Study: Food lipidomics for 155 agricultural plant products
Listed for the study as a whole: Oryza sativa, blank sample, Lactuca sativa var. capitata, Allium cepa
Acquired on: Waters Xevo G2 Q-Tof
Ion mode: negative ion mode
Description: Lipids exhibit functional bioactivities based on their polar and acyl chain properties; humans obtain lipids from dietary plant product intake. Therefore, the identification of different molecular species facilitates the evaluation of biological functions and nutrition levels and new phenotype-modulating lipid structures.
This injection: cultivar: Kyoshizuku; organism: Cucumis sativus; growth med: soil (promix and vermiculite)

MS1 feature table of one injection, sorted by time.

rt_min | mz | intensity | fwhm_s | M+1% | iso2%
12.58 | 729.426 | 3.1e2 | 2 | - | -
12.58 | 320.719 | 4.4e2 | 3 | - | -
12.59 | 148.051 | 2.6e2 | 4 | - | -
12.59 | 324.710 | 2.0e2 | 3 | - | -
12.59 | 696.472 | 3.2e2 | 2 | - | -
12.59 | 180.859 | 2.2e2 | 2 | - | -
12.60 | 754.437 | 2.8e2 | 1 | - | -
12.60 | 221.837 | 2.0e2 | 4 | - | -
12.60 | 136.055 | 2.0e2 | 3 | - | -
12.62 | 142.886 | 3.9e2 | 2 | - | -
12.63 | 322.713 | 6.1e2 | 3 | - | -
12.63 | 219.846 | 4.8e2 | 2 | - | -
12.63 | 144.883 | 3.0e2 | 2 | - | -
12.63 | 727.402 | 2.1e2 | 3 | - | -
12.63 | 754.425 | 2.1e2 | 2 | - | -
12.64 | 159.975 | 2.1e2 | 3 | - | -
12.65 | 672.472 | 4.7e2 | 3 | - | -
12.65 | 136.050 | 2.3e2 | 2 | - | -
12.65 | 257.818 | 2.0e2 | 3 | - | -
12.66 | 197.808 | 3.9e2 | 3 | - | -
12.66 | 221.843 | 2.4e2 | 2 | - | -
12.66 | 737.445 | 2.7e2 | 3 | - | -
12.67 | 139.050 | 2.0e2 | 1 | - | -
12.67 | 691.445 | 5.9e2 | 3 | - | -
12.68 | 146.966 | 6.2e2 | 7 | - | -
12.68 | 123.058 | 3.7e2 | 2 | - | -
12.68 | 142.881 | 3.2e2 | 4 | - | -
12.69 | 243.904 | 2.3e2 | 1 | - | -
12.69 | 694.456 | 5.1e2 | 2 | - | -
12.70 | 670.456 | 7.4e2 | 11 | - | -
12.70 | 732.444 | 2.1e2 | 4 | - | -
12.71 | 695.463 | 7.4e2 | 3 | - | -
12.71 | 791.403 | 2.0e2 | 2 | - | -
12.71 | 673.477 | 2.8e2 | 5 | - | -
12.71 | 758.463 | 2.1e2 | 2 | - | -
12.72 | 107.023 | 3.1e2 | 1 | - | -
12.73 | 182.840 | 2.4e2 | 1 | - | -
12.74 | 692.438 | 5.2e2 | 7 | - | -
12.74 | 255.827 | 2.3e2 | 2 | - | -
12.75 | 322.718 | 4.0e2 | 4 | - | -
12.75 | 146.962 | 3.7e2 | 2 | - | -
12.76 | 219.846 | 5.6e2 | 2 | - | -
12.76 | 221.839 | 3.5e2 | 3 | - | -
12.76 | 243.901 | 2.7e2 | 4 | - | -
12.76 | 672.477 | 6.6e2 | 3 | - | -
12.76 | 791.409 | 2.3e2 | 4 | - | -
12.77 | 695.473 | 7.1e2 | 5 | - | -
12.77 | 195.809 | 3.4e2 | 2 | - | -
12.77 | 324.715 | 3.4e2 | 4 | - | -
12.77 | 320.712 | 3.0e2 | 3 | - | -
12.77 | 255.823 | 2.5e2 | 1 | - | -
12.78 | 144.881 | 3.8e2 | 2 | - | -
12.78 | 221.844 | 2.8e2 | 1 | - | -
12.78 | 106.042 | 2.5e2 | 3 | - | -
12.78 | 673.475 | 2.9e2 | 2 | - | -
12.78 | 197.808 | 2.7e2 | 2 | - | -
12.79 | 100.933 | 6.9e2 | 5 | - | -
12.79 | 109.038 | 5.7e2 | 2 | - | -
12.80 | 732.458 | 3.1e2 | 3 | - | -
12.80 | 142.880 | 2.4e2 | 3 | - | -
12.80 | 187.944 | 2.0e2 | 3 | - | -
12.80 | 107.024 | 2.9e2 | 1 | - | -
12.80 | 221.839 | 2.8e2 | 2 | - | -
12.81 | 318.717 | 4.0e2 | 2 | - | -
12.81 | 123.062 | 2.6e2 | 2 | - | -
12.81 | 699.517 | 1.9e2 | 1 | - | -
12.82 | 187.940 | 3.3e2 | 2 | - | -
12.82 | 174.959 | 2.4e2 | 2 | - | -
12.82 | 245.892 | 2.1e2 | 1 | - | -
12.82 | 146.966 | 5.8e2 | 2 | - | -
12.83 | 320.713 | 3.3e2 | 3 | - | -
12.83 | 158.977 | 6.3e2 | 4 | - | -
12.84 | 130.043 | 2.0e2 | 2 | - | -
12.85 | 692.433 | 3.7e2 | 2 | - | -
12.85 | 673.479 | 4.0e2 | 4 | - | -
12.86 | 322.717 | 3.8e2 | 5 | - | -
12.86 | 737.437 | 2.8e2 | 3 | - | -
12.87 | 694.457 | 5.6e2 | 5 | - | -
12.87 | 221.844 | 3.6e2 | 5 | - | -
12.88 | 134.037 | 2.5e2 | 1 | - | -
12.88 | 218.876 | 2.3e2 | 4 | - | -
12.88 | 672.471 | 6.0e2 | 11 | - | -
12.88 | 162.837 | 5.3e2 | 2 | - | -
12.89 | 142.883 | 2.7e2 | 2 | - | -
12.90 | 160.842 | 2.6e2 | 4 | - | -
12.90 | 697.487 | 4.3e2 | 4 | - | -
12.90 | 219.846 | 3.8e2 | 3 | - | -
12.90 | 187.858 | 3.3e2 | 1 | - | -
12.91 | 696.472 | 4.7e2 | 4 | - | -
12.91 | 322.713 | 3.8e2 | 8 | - | -
12.91 | 318.922 | 3.0e2 | 2 | - | -
12.91 | 261.892 | 2.3e2 | 4 | - | -
12.92 | 123.057 | 3.0e2 | 2 | - | -
12.92 | 132.866 | 2.6e2 | 2 | - | -
12.93 | 146.963 | 5.5e2 | 1 | - | -
12.93 | 187.861 | 2.3e2 | 2 | - | -
12.94 | 672.461 | 5.0e2 | 3 | - | -
12.94 | 692.438 | 4.2e2 | 4 | - | -
12.94 | 144.882 | 2.4e2 | 1 | - | -
12.95 | 219.846 | 7.0e2 | 1 | - | -
12.95 | 107.022 | 1.9e2 | 5 | - | -
12.95 | 158.974 | 6.2e2 | 2 | - | -
12.95 | 142.885 | 3.0e2 | 3 | - | -
12.96 | 100.930 | 2.2e2 | 2 | - | -
12.96 | 174.955 | 6.3e2 | 5 | - | -
12.96 | 146.966 | 6.0e2 | 2 | - | -
12.97 | 100.936 | 4.6e2 | 1 | - | -
12.98 | 320.717 | 5.1e2 | 1 | - | -
12.98 | 221.839 | 2.6e2 | 2 | - | -
12.99 | 164.837 | 3.2e2 | 4 | - | -
12.99 | 696.466 | 2.8e2 | 1 | - | -
12.99 | 130.041 | 2.4e2 | 1 | - | -
13.00 | 106.042 | 2.1e2 | 6 | - | -
13.00 | 673.465 | 2.2e2 | 2 | - | -
13.01 | 189.857 | 5.0e2 | 2 | - | -
13.01 | 695.471 | 4.0e2 | 5 | - | -
13.01 | 121.042 | 2.2e2 | 3 | - | -
13.02 | 100.934 | 4.1e2 | 3 | - | -
13.02 | 160.842 | 3.7e2 | 2 | - | -
13.02 | 162.841 | 3.3e2 | 6 | - | -
13.02 | 692.427 | 2.8e2 | 2 | - | -
13.02 | 182.840 | 2.0e2 | 2 | - | -
13.03 | 693.462 | 5.4e2 | 2 | - | -
13.03 | 180.926 | 2.0e2 | 3 | - | -
13.03 | 188.969 | 3.4e2 | 1 | - | -
13.03 | 136.049 | 2.5e2 | 3 | - | -
13.04 | 107.026 | 2.0e2 | 2 | - | -
13.04 | 694.456 | 3.6e2 | 2 | - | -
13.04 | 127.049 | 3.0e2 | 2 | - | -
13.04 | 672.465 | 2.3e2 | 1 | - | -
13.04 | 123.057 | 2.1e2 | 2 | - | -
13.05 | 304.919 | 3.6e2 | 2 | - | -
13.06 | 146.964 | 6.4e2 | 5 | - | -
13.06 | 141.868 | 3.2e2 | 2 | - | -
13.06 | 221.843 | 3.8e2 | 5 | - | -
13.06 | 148.052 | 3.3e2 | 3 | - | -
13.06 | 158.977 | 2.7e2 | 2 | - | -
13.07 | 106.039 | 2.0e2 | 3 | - | -
13.07 | 261.892 | 2.1e2 | 2 | - | -
13.08 | 174.955 | 5.9e2 | 4 | - | -
13.08 | 673.472 | 2.3e2 | 2 | - | -
13.10 | 162.838 | 6.1e2 | 4 | - | -
13.10 | 130.965 | 2.6e2 | 3 | - | -
13.10 | 255.821 | 2.0e2 | 2 | - | -
13.10 | 693.454 | 6.4e2 | 5 | - | -
13.11 | 109.040 | 7.6e2 | 4 | - | -
13.11 | 134.036 | 3.5e2 | 2 | - | -
13.13 | 187.860 | 4.1e2 | 2 | - | -
13.13 | 180.919 | 2.6e2 | 3 | - | -
13.13 | 132.869 | 2.4e2 | 4 | - | -
13.13 | 182.925 | 5.3e2 | 2 | - | -
13.13 | 174.957 | 3.9e2 | 3 | - | -
13.13 | 322.718 | 3.7e2 | 3 | - | -
13.13 | 255.825 | 2.3e2 | 2 | - | -
13.15 | 144.878 | 2.7e2 | 2 | - | -
13.15 | 107.025 | 4.1e2 | 1 | - | -
13.15 | 322.712 | 3.2e2 | 2 | - | -
13.15 | 142.882 | 2.8e2 | 2 | - | -
13.15 | 121.039 | 2.6e2 | 2 | - | -
13.16 | 180.842 | 6.7e2 | 2 | - | -
13.16 | 261.894 | 2.9e2 | 2 | - | -
13.16 | 672.461 | 2.0e2 | 2 | - | -
13.16 | 189.860 | 2.0e2 | 2 | - | -
13.16 | 691.445 | 2.5e2 | 4 | - | -
13.16 | 197.809 | 2.3e2 | 2 | - | -
13.16 | 132.864 | 2.1e2 | 2 | - | -
13.18 | 107.026 | 7.6e2 | 1 | - | -
13.19 | 320.715 | 4.3e2 | 6 | - | -
13.19 | 697.484 | 3.1e2 | 1 | - | -
13.20 | 669.456 | 3.9e2 | 2 | - | -
13.20 | 162.840 | 3.7e2 | 3 | - | -
13.20 | 137.009 | 2.3e2 | 5 | - | -
13.20 | 255.822 | 2.2e2 | 2 | - | -
13.20 | 141.866 | 3.5e2 | 2 | - | -
13.20 | 146.962 | 2.4e2 | 3 | - | -
13.21 | 216.881 | 2.3e2 | 2 | - | -
13.22 | 187.863 | 4.9e2 | 3 | - | -
13.22 | 189.860 | 3.0e2 | 3 | - | -
13.22 | 134.863 | 4.2e2 | 3 | - | -
13.23 | 137.013 | 2.0e2 | 2 | - | -
13.23 | 144.878 | 4.1e2 | 2 | - | -
13.23 | 106.041 | 3.1e2 | 3 | - | -
13.23 | 671.461 | 2.9e2 | 4 | - | -
13.23 | 695.479 | 2.8e2 | 2 | - | -
13.23 | 670.455 | 2.0e2 | 3 | - | -
13.23 | 199.808 | 1.9e2 | 4 | - | -
13.24 | 255.824 | 4.3e2 | 2 | - | -
13.24 | 221.844 | 4.6e2 | 7 | - | -
13.24 | 197.806 | 3.8e2 | 6 | - | -
13.24 | 182.920 | 3.4e2 | 5 | - | -
13.25 | 180.837 | 6.2e2 | 5 | - | -
13.25 | 134.039 | 2.5e2 | 2 | - | -
13.26 | 141.869 | 2.2e2 | 2 | - | -
13.26 | 187.864 | 6.4e2 | 2 | - | -
13.26 | 121.043 | 3.7e2 | 2 | - | -
13.26 | 182.835 | 2.2e2 | 2 | - | -
13.27 | 219.846 | 6.3e2 | 5 | - | -
13.27 | 276.745 | 2.3e2 | 2 | - | -
13.27 | 107.023 | 2.2e2 | 1 | - | -
13.28 | 174.961 | 2.2e2 | 1 | - | -
13.29 | 168.885 | 2.4e2 | 2 | - | -
13.29 | 134.866 | 7.3e2 | 5 | - | -
13.29 | 160.844 | 5.5e2 | 6 | - | -
13.29 | 146.966 | 2.5e2 | 2 | - | -
13.29 | 136.864 | 3.8e2 | 5 | - | -
13.29 | 243.898 | 3.1e2 | 2 | - | -
13.29 | 278.737 | 2.3e2 | 1 | - | -
13.30 | 210.950 | 4.0e2 | 5 | - | -
13.30 | 324.713 | 2.4e2 | 4 | - | -
13.31 | 141.866 | 2.4e2 | 3 | - | -
13.31 | 137.011 | 2.2e2 | 2 | - | -
13.31 | 130.039 | 2.2e2 | 3 | - | -
13.31 | 214.880 | 2.0e2 | 3 | - | -
13.32 | 693.453 | 4.5e2 | 2 | - | -
13.32 | 189.857 | 3.2e2 | 4 | - | -
13.33 | 180.924 | 5.5e2 | 3 | - | -
13.33 | 322.719 | 4.2e2 | 2 | - | -
13.33 | 141.870 | 2.2e2 | 3 | - | -
13.34 | 320.718 | 3.8e2 | 2 | - | -
13.34 | 182.834 | 3.4e2 | 2 | - | -
13.34 | 243.902 | 2.9e2 | 4 | - | -
13.34 | 166.909 | 2.2e2 | 2 | - | -
13.34 | 276.741 | 2.9e2 | 3 | - | -
13.34 | 694.452 | 2.6e2 | 1 | - | -
13.35 | 195.811 | 3.6e2 | 3 | - | -
13.36 | 144.882 | 4.3e2 | 2 | - | -
13.36 | 174.955 | 4.1e2 | 2 | - | -
13.36 | 123.055 | 2.7e2 | 4 | - | -
13.36 | 214.884 | 2.0e2 | 1 | - | -
13.37 | 132.867 | 6.0e2 | 5 | - | -
13.37 | 210.947 | 3.9e2 | 3 | - | -
13.37 | 121.037 | 3.3e2 | 2 | - | -
13.37 | 137.012 | 3.0e2 | 2 | - | -
13.37 | 320.718 | 4.1e2 | 2 | - | -
13.37 | 162.841 | 3.5e2 | 3 | - | -
13.38 | 160.844 | 3.3e2 | 2 | - | -
13.38 | 162.835 | 2.3e2 | 2 | - | -
13.38 | 234.760 | 3.3e2 | 2 | - | -
13.38 | 276.746 | 2.4e2 | 2 | - | -
13.39 | 671.474 | 3.7e2 | 3 | - | -
13.39 | 214.875 | 3.3e2 | 2 | - | -
13.40 | 180.922 | 5.7e2 | 4 | - | -
13.41 | 255.824 | 2.8e2 | 2 | - | -
13.41 | 232.766 | 2.1e2 | 1 | - | -
13.41 | 214.883 | 4.4e2 | 1 | - | -
13.41 | 132.870 | 4.0e2 | 3 | - | -
13.41 | 137.006 | 1.9e2 | 2 | - | -
13.42 | 182.923 | 5.5e2 | 2 | - | -
13.42 | 276.742 | 3.1e2 | 4 | - | -
13.42 | 199.809 | 2.8e2 | 2 | - | -
13.42 | 261.891 | 2.0e2 | 2 | - | -
13.43 | 178.975 | 2.2e2 | 1 | - | -
13.44 | 322.712 | 2.8e2 | 1 | - | -
13.44 | 162.842 | 2.7e2 | 4 | - | -
13.44 | 107.027 | 2.0e2 | 2 | - | -
13.44 | 255.823 | 3.2e2 | 2 | - | -
13.44 | 137.008 | 3.2e2 | 3 | - | -
13.44 | 693.460 | 3.0e2 | 4 | - | -
13.45 | 106.040 | 3.7e2 | 1 | - | -
13.45 | 214.884 | 2.9e2 | 2 | - | -
13.45 | 189.854 | 2.7e2 | 3 | - | -
13.45 | 136.857 | 2.5e2 | 2 | - | -
13.45 | 121.043 | 2.2e2 | 4 | - | -
13.46 | 136.053 | 2.7e2 | 2 | - | -
13.47 | 160.840 | 3.8e2 | 5 | - | -
13.47 | 178.977 | 2.4e2 | 2 | - | -
13.48 | 189.858 | 2.9e2 | 3 | - | -
13.48 | 187.866 | 2.8e2 | 1 | - | -
13.48 | 142.881 | 2.0e2 | 3 | - | -
13.48 | 206.974 | 2.4e2 | 2 | - | -
13.49 | 180.923 | 7.1e2 | 7 | - | -
13.49 | 180.840 | 5.5e2 | 5 | - | -
13.49 | 136.862 | 2.8e2 | 2 | - | -
13.49 | 160.843 | 4.4e2 | 3 | - | -
13.50 | 255.823 | 2.0e2 | 5 | - | -
13.51 | 318.720 | 2.1e2 | 2 | - | -
13.51 | 199.807 | 4.4e2 | 2 | - | -
13.52 | 221.845 | 4.2e2 | 3 | - | -
13.52 | 144.055 | 2.9e2 | 2 | - | -
13.52 | 134.035 | 2.1e2 | 3 | - | -
13.52 | 168.884 | 2.3e2 | 5 | - | -
13.52 | 341.051 | 2.0e2 | 2 | - | -
13.53 | 195.811 | 5.8e2 | 2 | - | -
13.53 | 136.863 | 3.7e2 | 2 | - | -
13.53 | 278.740 | 3.9e2 | 1 | - | -
13.53 | 243.900 | 2.9e2 | 3 | - | -
13.53 | 137.004 | 2.7e2 | 2 | - | -
13.53 | 164.837 | 2.2e2 | 2 | - | -
13.53 | 107.024 | 2.0e2 | 4 | - | -
13.53 | 276.737 | 2.0e2 | 2 | - | -
13.54 | 219.846 | 7.7e2 | 3 | - | -
13.55 | 174.958 | 3.0e2 | 2 | - | -
13.55 | 148.049 | 3.0e2 | 3 | - | -
13.55 | 322.723 | 2.8e2 | 1 | - | -
13.55 | 232.769 | 2.1e2 | 4 | - | -
13.55 | 178.977 | 2.9e2 | 4 | - | -
13.56 | 182.923 | 3.2e2 | 2 | - | -
13.56 | 142.883 | 2.4e2 | 5 | - | -
13.56 | 146.966 | 2.2e2 | 1 | - | -
13.56 | 134.868 | 7.0e2 | 3 | - | -
13.56 | 141.869 | 2.4e2 | 3 | - | -
13.57 | 197.810 | 5.2e2 | 4 | - | -
13.57 | 195.812 | 4.3e2 | 4 | - | -
13.57 | 148.054 | 2.9e2 | 2 | - | -
13.57 | 206.968 | 3.1e2 | 3 | - | -
13.58 | 182.920 | 3.6e2 | 3 | - | -
13.58 | 195.816 | 4.1e2 | 2 | - | -
13.58 | 144.882 | 2.9e2 | 4 | - | -
13.58 | 199.814 | 4.3e2 | 1 | - | -
13.58 | 320.714 | 3.6e2 | 7 | - | -
13.58 | 137.009 | 2.8e2 | 2 | - | -
13.59 | 232.761 | 3.6e2 | 2 | - | -
13.59 | 160.841 | 2.2e2 | 4 | - | -
13.60 | 255.823 | 3.0e2 | 3 | - | -
13.60 | 141.875 | 2.0e2 | 2 | - | -
13.60 | 322.723 | 3.0e2 | 1 | - | -
13.60 | 148.053 | 2.2e2 | 4 | - | -
13.60 | 106.042 | 2.0e2 | 5 | - | -
13.61 | 278.737 | 2.4e2 | 2 | - | -
13.62 | 219.846 | 5.7e2 | 5 | - | -
13.62 | 206.976 | 2.7e2 | 3 | - | -
13.62 | 189.857 | 2.4e2 | 3 | - | -
13.62 | 121.042 | 2.2e2 | 2 | - | -
13.63 | 214.881 | 3.6e2 | 9 | - | -
13.63 | 137.009 | 2.9e2 | 4 | - | -
13.63 | 141.868 | 2.3e2 | 1 | - | -
13.63 | 182.924 | 6.6e2 | 4 | - | -
13.63 | 182.918 | 3.3e2 | 5 | - | -
13.64 | 180.841 | 7.7e2 | 5 | - | -
13.64 | 144.878 | 2.6e2 | 2 | - | -
13.65 | 134.865 | 4.8e2 | 8 | - | -
13.65 | 109.041 | 6.1e2 | 2 | - | -
13.65 | 178.978 | 2.2e2 | 3 | - | -
13.65 | 168.888 | 2.2e2 | 3 | - | -
13.65 | 255.824 | 2.2e2 | 2 | - | -
13.65 | 121.046 | 2.0e2 | 2 | - | -
13.66 | 187.863 | 4.7e2 | 2 | - | -
13.66 | 141.866 | 2.8e2 | 2 | - | -
13.66 | 232.764 | 1.9e2 | 2 | - | -
13.67 | 693.456 | 2.1e2 | 3 | - | -
13.68 | 107.023 | 2.4e2 | 2 | - | -
13.68 | 144.885 | 3.9e2 | 3 | - | -
13.68 | 180.918 | 3.2e2 | 3 | - | -
13.69 | 176.847 | 5.5e2 | 2 | - | -
13.69 | 160.840 | 4.2e2 | 3 | - | -
13.69 | 141.866 | 2.2e2 | 3 | - | -
13.69 | 180.924 | 6.9e2 | 3 | - | -
13.69 | 221.840 | 3.2e2 | 3 | - | -
13.70 | 195.811 | 5.1e2 | 1 | - | -
13.70 | 206.971 | 2.3e2 | 2 | - | -
13.70 | 693.448 | 2.3e2 | 2 | - | -
13.70 | 168.892 | 2.0e2 | 2 | - | -
13.71 | 180.842 | 6.5e2 | 15 | - | -
13.71 | 669.452 | 2.1e2 | 4 | - | -
13.72 | 691.426 | 2.5e2 | 2 | - | -
13.72 | 187.861 | 3.0e2 | 4 | - | -
13.72 | 136.862 | 2.3e2 | 3 | - | -
13.73 | 146.961 | 3.6e2 | 1 | - | -
13.73 | 144.886 | 2.4e2 | 2 | - | -
13.73 | 206.976 | 1.9e2 | 2 | - | -
13.73 | 180.927 | 3.9e2 | 2 | - | -
13.73 | 160.840 | 3.6e2 | 1 | - | -
13.74 | 168.885 | 2.4e2 | 3 | - | -
13.74 | 255.820 | 2.6e2 | 4 | - | -
13.75 | 199.805 | 4.4e2 | 3 | - | -
13.75 | 221.841 | 4.2e2 | 3 | - | -
13.75 | 137.006 | 2.1e2 | 3 | - | -
13.75 | 123.054 | 1.9e2 | 2 | - | -
13.76 | 144.884 | 2.6e2 | 2 | - | -
13.78 | 168.891 | 2.4e2 | 1 | - | -
13.78 | 121.039 | 2.3e2 | 5 | - | -
13.78 | 109.041 | 6.5e2 | 6 | - | -
13.79 | 693.451 | 3.0e2 | 6 | - | -
13.79 | 232.769 | 2.0e2 | 2 | - | -
13.79 | 100.935 | 2.1e2 | 5 | - | -
13.79 | 170.887 | 1.9e2 | 1 | - | -
13.80 | 189.859 | 3.9e2 | 4 | - | -
13.80 | 162.840 | 3.7e2 | 6 | - | -
13.81 | 261.895 | 2.8e2 | 2 | - | -
13.82 | 199.809 | 3.7e2 | 2 | - | -
13.82 | 178.981 | 3.4e2 | 2 | - | -
13.82 | 180.927 | 3.2e2 | 3 | - | -
13.82 | 121.040 | 3.1e2 | 2 | - | -
13.82 | 669.454 | 2.6e2 | 6 | - | -
13.82 | 123.053 | 2.5e2 | 2 | - | -
13.82 | 210.950 | 4.2e2 | 5 | - | -
13.83 | 137.012 | 2.0e2 | 2 | - | -
13.83 | 160.841 | 4.1e2 | 3 | - | -
13.83 | 255.825 | 4.0e2 | 4 | - | -
13.84 | 134.867 | 7.0e2 | 6 | - | -
13.84 | 187.862 | 4.2e2 | 7 | - | -
13.84 | 320.718 | 3.3e2 | 5 | - | -
13.84 | 206.977 | 2.2e2 | 3 | - | -
13.84 | 214.882 | 3.0e2 | 2 | - | -
13.84 | 168.889 | 2.8e2 | 3 | - | -
13.85 | 206.972 | 2.3e2 | 3 | - | -
13.85 | 136.047 | 2.0e2 | 1 | - | -
13.86 | 195.811 | 7.4e2 | 2 | - | -
13.86 | 182.922 | 2.4e2 | 3 | - | -
13.86 | 123.059 | 2.4e2 | 2 | - | -
